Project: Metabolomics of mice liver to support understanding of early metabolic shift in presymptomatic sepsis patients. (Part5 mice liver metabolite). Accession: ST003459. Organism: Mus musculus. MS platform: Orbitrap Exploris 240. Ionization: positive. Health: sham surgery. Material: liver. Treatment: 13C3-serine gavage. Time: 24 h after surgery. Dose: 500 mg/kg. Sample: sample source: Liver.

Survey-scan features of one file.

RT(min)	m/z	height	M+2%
1.36	159.051	4.9e5	-
1.36	276.167	3.4e5	-
1.36	170.092	3.4e5	-
1.36	144.102	2.8e5	-
1.36	146.165	2.3e5	-
1.36	370.074	2.2e5	-
1.36	303.177	1.4e5	-
1.37	239.021	8.1e5	-
1.37	215.070	5.9e5	-
1.37	194.980	2.7e5	-
1.37	181.033	2.4e5	-
1.37	191.972	1.6e5	-
1.37	292.904	1.3e5	-
1.38	172.166	9.7e5	-
1.38	69.137	7.7e5	-
1.38	184.094	6.7e5	-
1.38	111.148	5.9e5	-
1.38	114.055	2.5e5	-
1.38	191.102	2.2e5	-
1.38	275.135	1.3e5	-
1.39	323.217	1.2e6	-
1.39	85.028	1.0e6	-
1.39	163.110	1.0e6	-
1.39	203.086	5.9e5	-
1.39	279.191	2.3e5	-
1.39	560.078	1.2e5	-
1.40	69.045	7.3e5	-
1.40	188.176	3.1e5	-
1.40	72.961	1.0e5	-
1.43	235.092	4.1e5	-
1.43	138.055	3.6e5	-
1.43	247.042	2.7e5	-
1.43	263.016	9.7e4	-
1.44	304.162	4.5e5	-
1.44	114.091	3.4e5	-
1.44	131.118	9.1e4	-
1.45	144.065	6.5e5	-
1.45	221.113	2.9e5	-
1.45	205.082	2.1e5	-
1.45	72.081	1.9e5	-
